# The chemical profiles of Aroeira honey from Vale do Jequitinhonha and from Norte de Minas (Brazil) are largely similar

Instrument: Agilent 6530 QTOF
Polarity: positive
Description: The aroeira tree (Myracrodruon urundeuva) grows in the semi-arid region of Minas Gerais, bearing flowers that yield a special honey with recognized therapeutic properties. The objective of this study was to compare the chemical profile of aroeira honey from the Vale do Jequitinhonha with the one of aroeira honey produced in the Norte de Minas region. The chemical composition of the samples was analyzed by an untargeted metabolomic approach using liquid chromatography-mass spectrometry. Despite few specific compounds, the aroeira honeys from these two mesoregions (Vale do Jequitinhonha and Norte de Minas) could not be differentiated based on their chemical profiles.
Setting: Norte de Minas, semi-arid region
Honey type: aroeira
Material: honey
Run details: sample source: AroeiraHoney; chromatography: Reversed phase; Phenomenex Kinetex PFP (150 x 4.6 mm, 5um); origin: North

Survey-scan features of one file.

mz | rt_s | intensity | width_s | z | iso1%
349.100 | 557 | 1.5e3 | 3 | - | -
186.148 | 557 | 1.3e3 | 15 | - | -
158.154 | 557 | 1.2e3 | 3 | - | -
411.164 | 557 | 2.5e3 | 5 | 1 | 33
285.121 | 557 | 1.9e3 | 5 | - | -
152.981 | 557 | 1.4e3 | 13 | - | -
336.108 | 557 | 1.2e3 | 3 | - | -
193.141 | 557 | 1.1e3 | 6 | - | -
134.942 | 557 | 1.1e3 | 4 | - | -
272.088 | 557 | 9.6e2 | 3 | - | -
215.082 | 558 | 4.4e3 | 4 | - | -
178.087 | 558 | 1.2e3 | 4 | - | -
261.051 | 558 | 9.9e2 | 4 | - | -
271.087 | 558 | 2.9e3 | 4 | - | -
319.173 | 558 | 2.7e3 | 4 | - | -
169.077 | 558 | 2.6e3 | 4 | - | -
255.111 | 558 | 1.2e3 | 4 | - | -
149.097 | 558 | 1.1e3 | 10 | - | -
264.122 | 558 | 1.0e3 | 8 | - | -
289.163 | 559 | 3.4e3 | 6 | - | -
303.134 | 559 | 1.8e3 | 8 | - | -
265.024 | 559 | 1.5e3 | 6 | - | -
162.113 | 559 | 1.1e3 | 6 | - | -
334.106 | 559 | 2.2e3 | 4 | - | -
149.058 | 559 | 1.8e3 | 5 | - | -
349.098 | 559 | 1.6e3 | 9 | - | -
261.127 | 559 | 1.1e3 | 3 | - | -
140.954 | 559 | 1.1e3 | 6 | - | -
138.964 | 559 | 9.9e2 | 16 | - | -
244.941 | 560 | 1.8e3 | 21 | - | -
134.893 | 560 | 1.2e3 | 8 | - | -
317.114 | 560 | 1.2e3 | 4 | - | -
140.958 | 560 | 1.2e3 | 6 | - | -
211.132 | 561 | 2.0e3 | 6 | - | -
297.239 | 561 | 1.8e3 | 6 | - | -
337.092 | 561 | 1.6e3 | 6 | - | -
216.124 | 561 | 1.4e3 | 5 | - | -
275.143 | 561 | 1.1e3 | 11 | - | -
315.157 | 561 | 2.2e3 | 22 | - | -
289.124 | 561 | 1.6e3 | 16 | - | -
389.176 | 561 | 1.5e3 | 5 | - | -
316.977 | 561 | 1.5e3 | 3 | - | -
439.161 | 561 | 1.4e3 | 4 | - | -
267.062 | 561 | 1.1e3 | 5 | - | -
158.097 | 561 | 9.7e2 | 13 | - | -
382.152 | 561 | 9.6e2 | 3 | - | -
381.117 | 562 | 2.1e3 | 6 | - | -
204.012 | 562 | 1.4e3 | 5 | - | -
177.995 | 562 | 1.2e3 | 4 | - | -
303.101 | 562 | 1.1e3 | 4 | - | -
123.082 | 562 | 1.0e3 | 5 | - | -
171.096 | 562 | 9.5e2 | 8 | - | -
379.102 | 562 | 2.8e3 | 4 | - | -
286.202 | 562 | 2.7e3 | 4 | - | -
421.023 | 562 | 2.5e3 | 4 | - | -
153.028 | 562 | 2.4e3 | 5 | - | -
427.038 | 562 | 2.4e3 | 2 | - | -
385.050 | 562 | 1.7e3 | 5 | - | -
244.046 | 562 | 1.6e3 | 3 | - | -
297.241 | 562 | 1.6e3 | 7 | - | -
441.802 | 562 | 1.6e3 | 59 | - | -
275.995 | 562 | 1.5e3 | 5 | - | -
172.062 | 562 | 1.3e3 | 5 | - | -
141.038 | 562 | 1.3e3 | 15 | - | -
237.113 | 562 | 1.1e3 | 5 | - | -
623.044 | 562 | 1.1e3 | 2 | - | -
133.066 | 562 | 9.9e2 | 12 | - | -
399.041 | 563 | 4.3e3 | 3 | 1 | 17
251.014 | 563 | 3.0e3 | 5 | - | -
351.103 | 563 | 2.9e3 | 11 | - | -
385.053 | 563 | 1.9e3 | 4 | - | -
147.983 | 563 | 1.8e3 | 6 | - | -
175.007 | 563 | 1.6e3 | 4 | - | -
329.173 | 563 | 1.6e3 | 14 | - | -
123.044 | 563 | 1.5e3 | 5 | - | -
395.075 | 563 | 1.4e3 | 4 | - | -
128.144 | 563 | 1.2e3 | 8 | - | -
261.131 | 563 | 1.1e3 | 6 | - | -
372.163 | 563 | 1.0e3 | 5 | - | -
221.009 | 563 | 1.0e3 | 7 | - | -
207.033 | 563 | 1.0e3 | 13 | - | -
273.184 | 563 | 9.9e2 | 12 | - | -
276.955 | 563 | 9.9e2 | 4 | - | -
359.131 | 563 | 2.1e3 | 4 | - | -
111.044 | 563 | 1.8e3 | 9 | - | -
450.234 | 563 | 1.4e3 | 3 | - | -
257.131 | 563 | 1.3e3 | 10 | - | -
463.172 | 563 | 1.2e3 | 9 | - | -
371.169 | 564 | 1.7e3 | 5 | - | -
105.042 | 564 | 1.3e3 | 7 | - | -
335.102 | 564 | 1.3e3 | 5 | - | -
108.056 | 564 | 1.2e3 | 4 | - | -
137.969 | 564 | 1.1e3 | 3 | - | -
273.189 | 564 | 9.6e2 | 4 | - | -
139.076 | 564 | 1.5e3 | 9 | - | -
300.995 | 564 | 1.0e3 | 5 | - | -
174.056 | 564 | 1.0e3 | 5 | - | -
120.954 | 564 | 9.6e2 | 20 | - | -
257.098 | 564 | 9.6e2 | 6 | - | -
371.229 | 565 | 3.1e3 | 4 | 1 | 18
127.039 | 565 | 2.0e3 | 8 | - | -
374.185 | 565 | 2.0e3 | 5 | - | -
388.256 | 565 | 1.8e3 | 4 | - | -
399.125 | 565 | 1.5e3 | 12 | - | -
273.124 | 565 | 3.6e3 | 6 | - | -
167.034 | 565 | 1.3e3 | 47 | - | -
141.036 | 565 | 1.2e3 | 4 | - | -
110.071 | 566 | 1.5e3 | 22 | - | -
345.155 | 566 | 1.3e3 | 7 | - | -
111.091 | 566 | 1.0e3 | 11 | - | -
367.127 | 566 | 1.1e3 | 6 | - | -
149.056 | 567 | 1.9e3 | 4 | - | -
297.242 | 567 | 1.6e3 | 6 | - | -
176.071 | 567 | 1.5e3 | 6 | - | -
270.091 | 567 | 1.1e3 | 2 | - | -
152.984 | 567 | 9.7e2 | 6 | - | -
140.956 | 567 | 9.6e2 | 11 | - | -
283.175 | 568 | 1.3e3 | 6 | - | -
369.155 | 568 | 9.9e2 | 5 | - | -
197.013 | 568 | 1.1e3 | 4 | - | -
232.135 | 569 | 4.2e3 | 23 | - | -
209.116 | 569 | 3.6e3 | 5 | - | -
292.167 | 569 | 3.0e3 | 4 | - | -
284.113 | 569 | 2.3e3 | 10 | - | -
185.109 | 569 | 2.2e3 | 7 | - | -
305.154 | 569 | 1.3e3 | 13 | - | -
158.156 | 569 | 9.5e2 | 3 | - | -
381.144 | 569 | 2.7e3 | 20 | - | -
269.131 | 569 | 1.9e3 | 4 | - | -
329.169 | 569 | 1.5e3 | 4 | - | -
109.028 | 569 | 1.1e3 | 23 | - | -
137.967 | 569 | 9.5e2 | 4 | - | -
407.188 | 570 | 2.8e3 | 5 | 1 | 22
267.119 | 570 | 1.9e3 | 5 | - | -
137.062 | 570 | 1.6e3 | 5 | - | -
207.137 | 570 | 1.2e3 | 6 | - | -
321.128 | 570 | 9.9e2 | 4 | - | -
216.125 | 570 | 1.7e3 | 18 | - | -
425.158 | 570 | 1.1e3 | 6 | - | -
158.059 | 571 | 1.8e3 | 6 | - | -
182.118 | 571 | 1.4e3 | 4 | - | -
141.960 | 571 | 1.0e3 | 9 | - | -
279.160 | 571 | 1.5e3 | 27 | - | -
245.135 | 571 | 1.2e3 | 11 | - | -
285.124 | 571 | 1.1e3 | 8 | - | -
194.118 | 571 | 1.1e3 | 10 | - | -
149.096 | 571 | 1.1e3 | 11 | - | -
188.071 | 572 | 3.9e3 | 5 | - | -
149.061 | 572 | 1.7e3 | 4 | - | -
267.064 | 572 | 1.6e3 | 17 | - | -
367.079 | 572 | 1.6e3 | 4 | - | -
274.118 | 572 | 3.7e3 | 4 | - | -
128.071 | 572 | 3.1e3 | 4 | - | -
337.089 | 572 | 2.1e3 | 7 | - | -
311.115 | 572 | 1.8e3 | 6 | - | -
335.102 | 572 | 1.1e3 | 6 | - | -
186.150 | 572 | 1.1e3 | 10 | - | -
325.273 | 572 | 9.7e2 | 17 | - | -
463.169 | 573 | 1.0e3 | 11 | - | -
473.192 | 573 | 3.1e3 | 9 | - | -
347.127 | 573 | 2.6e3 | 19 | - | -
303.139 | 573 | 2.1e3 | 5 | - | -
136.045 | 573 | 1.5e3 | 5 | - | -
243.115 | 573 | 9.6e2 | 4 | - | -
152.903 | 573 | 9.6e2 | 12 | - | -
144.102 | 574 | 1.4e3 | 9 | - | -
172.039 | 574 | 1.3e3 | 6 | - | -
353.302 | 574 | 1.3e3 | 27 | - | -
162.110 | 574 | 1.1e3 | 12 | - | -
439.157 | 574 | 1.0e3 | 5 | - | -
473.828 | 574 | 9.6e2 | 16 | - | -
305.159 | 574 | 9.5e2 | 5 | - | -
152.071 | 574 | 4.0e3 | 4 | - | -
109.066 | 574 | 3.0e3 | 5 | - | -
329.173 | 574 | 2.4e3 | 12 | 1 | 33
273.125 | 574 | 1.2e3 | 6 | - | -
123.081 | 575 | 2.4e3 | 8 | - | -
297.240 | 575 | 2.1e3 | 18 | - | -
161.061 | 575 | 2.0e3 | 4 | - | -
116.050 | 575 | 1.9e3 | 5 | - | -
315.158 | 575 | 1.5e3 | 8 | - | -
363.111 | 575 | 1.3e3 | 8 | - | -
273.183 | 575 | 1.3e3 | 4 | - | -
124.040 | 575 | 1.2e3 | 5 | - | -
474.193 | 575 | 1.1e3 | 8 | - | -
123.099 | 575 | 2.2e3 | 41 | - | -
162.055 | 575 | 1.2e3 | 5 | - | -
421.167 | 575 | 1.1e3 | 4 | - | -
347.088 | 576 | 1.6e3 | 4 | - | -
179.070 | 576 | 1.4e3 | 7 | - | -
136.076 | 576 | 1.2e3 | 8 | - | -
134.893 | 576 | 1.2e3 | 18 | - | -
389.177 | 576 | 1.1e3 | 6 | - | -
513.159 | 576 | 9.7e2 | 5 | - | -
394.141 | 576 | 2.1e3 | 4 | - | -
458.201 | 576 | 2.0e3 | 13 | 1 | 34
159.091 | 576 | 1.7e3 | 6 | - | -
273.186 | 576 | 1.4e3 | 3 | - | -
158.096 | 576 | 1.4e3 | 7 | - | -
127.074 | 576 | 1.3e3 | 37 | - | -
395.135 | 577 | 1.2e3 | 4 | - | -
356.169 | 577 | 1.1e3 | 4 | - | -
200.108 | 577 | 1.0e3 | 5 | - | -
118.066 | 577 | 1.0e3 | 4 | - | -
230.013 | 577 | 9.5e2 | 3 | - | -
173.107 | 577 | 3.0e3 | 5 | - | -
319.173 | 577 | 2.3e3 | 5 | - | -
260.089 | 577 | 1.9e3 | 5 | - | -
361.128 | 577 | 1.9e3 | 6 | - | -
335.101 | 577 | 1.4e3 | 3 | - | -
345.149 | 577 | 1.0e3 | 2 | - | -
273.130 | 577 | 9.5e2 | 5 | - | -
260.093 | 578 | 1.8e3 | 5 | - | -
361.123 | 578 | 1.7e3 | 5 | - | -
249.110 | 578 | 1.4e3 | 4 | - | -
128.051 | 578 | 1.3e3 | 4 | - | -
409.182 | 578 | 1.3e3 | 5 | - | -
360.135 | 578 | 1.2e3 | 5 | - | -
311.139 | 578 | 1.1e3 | 9 | - | -
214.179 | 578 | 1.3e3 | 7 | - | -
307.116 | 579 | 2.6e3 | 5 | - | -
161.063 | 579 | 1.8e3 | 14 | - | -
244.942 | 579 | 1.7e3 | 17 | - | -
285.122 | 579 | 1.3e3 | 6 | - | -
122.066 | 579 | 1.1e3 | 8 | - | -
121.100 | 579 | 1.1e3 | 6 | - | -
158.097 | 579 | 1.6e3 | 6 | - | -
126.950 | 579 | 1.2e3 | 8 | - | -
425.190 | 579 | 1.2e3 | 4 | - | -
209.077 | 579 | 1.0e3 | 7 | - | -
349.102 | 580 | 1.6e3 | 6 | - | -
166.085 | 580 | 1.4e3 | 5 | - | -
293.104 | 580 | 1.3e3 | 5 | - | -
152.982 | 580 | 1.2e3 | 9 | - | -
350.115 | 580 | 1.2e3 | 4 | - | -
216.981 | 580 | 1.0e3 | 10 | - | -
166.088 | 580 | 1.5e3 | 4 | - | -
261.130 | 580 | 1.3e3 | 9 | - | -
276.180 | 580 | 1.2e3 | 6 | - | -
217.104 | 580 | 1.0e3 | 11 | - | -
334.223 | 581 | 3.1e3 | 5 | 1 | 29
245.130 | 581 | 1.4e3 | 5 | - | -
181.077 | 581 | 4.3e3 | 5 | - | -
267.114 | 581 | 3.5e3 | 8 | - | -
118.919 | 581 | 3.4e3 | 65 | - | -
109.102 | 581 | 1.4e3 | 5 | - | -
279.158 | 581 | 1.4e3 | 10 | - | -
311.125 | 581 | 1.1e3 | 5 | - | -
268.114 | 581 | 1.0e3 | 4 | - | -
234.149 | 581 | 9.8e2 | 15 | - | -
100.957 | 582 | 2.1e3 | 113 | - | -
367.128 | 582 | 1.9e3 | 7 | - | -
149.059 | 582 | 2.0e3 | 2 | - | -
128.950 | 582 | 1.8e3 | 2 | - | -
126.092 | 582 | 1.1e3 | 5 | - | -
195.066 | 583 | 2.1e3 | 6 | - | -
207.031 | 583 | 9.7e2 | 5 | - | -
303.139 | 583 | 2.1e3 | 17 | - | -
123.045 | 583 | 1.5e3 | 5 | - | -
160.076 | 583 | 1.4e3 | 8 | - | -
126.089 | 583 | 1.1e3 | 4 | - | -
124.039 | 583 | 9.8e2 | 14 | - | -
284.111 | 584 | 2.3e3 | 40 | - | -
255.268 | 584 | 9.8e2 | 6 | - | -
382.147 | 585 | 9.7e2 | 10 | - | -
209.115 | 585 | 2.9e3 | 5 | - | -
127.071 | 585 | 1.1e3 | 6 | - | -
341.265 | 585 | 1.0e3 | 5 | - | -
265.024 | 586 | 1.7e3 | 53 | - | -
345.151 | 586 | 1.7e3 | 5 | - | -
335.101 | 586 | 1.3e3 | 10 | - | -
399.129 | 586 | 1.0e3 | 12 | - | -
305.153 | 586 | 1.2e3 | 8 | - | -
169.122 | 586 | 1.2e3 | 3 | - | -
419.316 | 586 | 9.6e2 | 23 | - | -
513.158 | 587 | 4.1e3 | 4 | 1 | 41
253.106 | 587 | 2.9e3 | 5 | 1 | 25
333.148 | 587 | 2.3e3 | 10 | - | -
171.056 | 587 | 1.6e3 | 4 | - | -
186.149 | 587 | 1.5e3 | 18 | - | -
128.951 | 587 | 2.8e3 | 97 | - | -
149.060 | 587 | 1.7e3 | 4 | - | -
109.075 | 587 | 1.2e3 | 5 | - | -
265.142 | 587 | 1.1e3 | 3 | - | -
533.220 | 588 | 1.5e3 | 4 | - | -
149.096 | 588 | 1.0e3 | 7 | - | -
415.255 | 588 | 2.7e3 | 4 | - | -
347.085 | 588 | 2.1e3 | 12 | - | -
141.959 | 588 | 1.4e3 | 28 | - | -
151.112 | 588 | 1.2e3 | 12 | - | -
311.113 | 589 | 3.5e3 | 6 | 1 | 25
331.129 | 589 | 2.7e3 | 10 | 1 | 33
432.281 | 589 | 2.2e3 | 4 | - | -
293.102 | 589 | 1.9e3 | 5 | - | -
145.178 | 589 | 1.5e3 | 7 | - | -
152.904 | 589 | 9.9e2 | 8 | - | -
195.092 | 590 | 3.3e3 | 4 | - | -
367.077 | 590 | 2.9e3 | 7 | - | -
225.107 | 590 | 2.0e3 | 5 | - | -
309.160 | 590 | 1.6e3 | 5 | - | -
324.134 | 590 | 3.3e3 | 6 | - | -
261.127 | 590 | 1.5e3 | 28 | - | -
126.967 | 590 | 1.1e3 | 55 | - | -
207.032 | 590 | 9.8e2 | 25 | - | -
227.115 | 590 | 9.6e2 | 3 | - | -
283.161 | 590 | 9.6e2 | 4 | - | -
116.976 | 591 | 2.1e3 | 28 | - | -
349.099 | 591 | 2.2e3 | 5 | - | -
277.067 | 592 | 9.7e2 | 4 | - | -
227.119 | 592 | 1.7e3 | 4 | - | -
336.106 | 592 | 1.3e3 | 6 | - | -
293.134 | 592 | 1.0e3 | 4 | - | -
170.092 | 592 | 1.0e3 | 5 | - | -
128.071 | 593 | 2.3e3 | 3 | - | -
451.215 | 593 | 1.8e3 | 4 | - | -
264.121 | 593 | 1.7e3 | 5 | - | -
105.034 | 593 | 1.3e3 | 20 | - | -
439.187 | 593 | 9.6e2 | 3 | - | -
361.115 | 593 | 1.6e3 | 8 | - | -
317.114 | 593 | 1.1e3 | 5 | - | -
166.961 | 593 | 9.9e2 | 14 | - | -
289.127 | 593 | 9.7e2 | 7 | - | -
265.028 | 594 | 1.3e3 | 12 | - | -
261.129 | 594 | 1.2e3 | 4 | - | -
123.079 | 594 | 1.2e3 | 3 | - | -
517.223 | 594 | 9.5e2 | 5 | - | -
513.158 | 594 | 2.8e3 | 5 | - | -
241.944 | 594 | 2.1e3 | 42 | - | -
161.064 | 594 | 1.9e3 | 3 | - | -
152.983 | 594 | 1.2e3 | 15 | - | -
128.107 | 594 | 1.0e3 | 22 | - | -
292.156 | 595 | 1.2e3 | 4 | - | -
188.071 | 595 | 1.1e3 | 10 | - | -
107.049 | 595 | 1.0e3 | 19 | - | -
131.085 | 595 | 4.2e3 | 6 | - | -
153.054 | 595 | 1.4e3 | 5 | - | -
133.064 | 595 | 1.2e3 | 10 | - | -
183.104 | 595 | 1.1e3 | 5 | - | -
125.061 | 595 | 1.1e3 | 12 | - | -
533.222 | 595 | 9.5e2 | 4 | - | -
163.113 | 596 | 1.5e3 | 6 | - | -
372.222 | 596 | 1.1e3 | 3 | - | -
375.116 | 596 | 9.8e2 | 4 | - | -
191.107 | 596 | 3.4e3 | 5 | - | -
307.116 | 596 | 2.9e3 | 5 | - | -
167.106 | 596 | 1.8e3 | 6 | - | -
121.100 | 596 | 1.8e3 | 7 | - | -
184.111 | 596 | 1.2e3 | 6 | - | -
116.070 | 596 | 1.1e3 | 12 | - | -
265.075 | 597 | 1.7e3 | 4 | - | -
123.081 | 597 | 1.7e3 | 3 | - | -
210.117 | 597 | 1.6e3 | 4 | - | -
153.093 | 597 | 1.2e3 | 7 | - | -
297.095 | 597 | 1.2e3 | 6 | - | -
110.071 | 597 | 1.2e3 | 22 | - | -
176.069 | 597 | 9.5e2 | 6 | - | -
142.123 | 597 | 3.2e3 | 4 | - | -
304.176 | 597 | 3.0e3 | 5 | - | -
128.953 | 597 | 1.9e3 | 5 | - | -
125.096 | 597 | 1.4e3 | 7 | - | -
335.099 | 597 | 1.4e3 | 8 | - | -
170.117 | 597 | 1.3e3 | 5 | - | -
134.893 | 597 | 1.1e3 | 26 | - | -
145.100 | 597 | 1.1e3 | 9 | - | -
183.100 | 597 | 1.1e3 | 8 | - | -
122.055 | 597 | 1.0e3 | 9 | - | -
348.109 | 598 | 1.8e3 | 11 | - | -
352.210 | 598 | 1.4e3 | 4 | - | -
249.147 | 598 | 1.0e3 | 3 | - | -
394.305 | 598 | 9.5e2 | 5 | - | -
360.105 | 598 | 3.5e3 | 5 | - | -
261.044 | 598 | 9.7e2 | 9 | - | -
109.073 | 599 | 1.5e3 | 5 | - | -
116.931 | 600 | 1.3e3 | 49 | - | -
126.949 | 600 | 1.3e3 | 19 | - | -
184.113 | 600 | 1.2e3 | 3 | - | -
159.068 | 600 | 2.5e3 | 5 | - | -
384.156 | 600 | 2.0e3 | 5 | 1 | 35
297.240 | 600 | 1.8e3 | 23 | - | -
160.075 | 600 | 1.4e3 | 6 | - | -
391.158 | 600 | 1.2e3 | 6 | - | -
309.124 | 601 | 2.0e3 | 5 | - | -
273.184 | 601 | 1.5e3 | 9 | - | -
151.030 | 601 | 1.1e3 | 4 | - | -
194.116 | 601 | 2.0e3 | 8 | - | -
226.143 | 601 | 1.9e3 | 5 | - | -
303.142 | 601 | 1.1e3 | 5 | - | -
158.095 | 601 | 9.8e2 | 9 | - | -
279.159 | 602 | 1.9e3 | 5 | - | -
220.134 | 602 | 1.2e3 | 3 | - | -
399.155 | 602 | 1.2e3 | 6 | - | -
365.108 | 602 | 1.1e3 | 6 | - | -
137.100 | 602 | 9.6e2 | 5 | - | -
123.099 | 602 | 2.5e3 | 32 | - | -
119.087 | 602 | 1.0e3 | 11 | - | -
118.920 | 603 | 2.8e3 | 5 | - | -
308.143 | 603 | 1.3e3 | 4 | - | -
149.059 | 603 | 1.7e3 | 11 | - | -
217.108 | 603 | 1.1e3 | 12 | - | -
349.178 | 603 | 1.1e3 | 10 | - | -
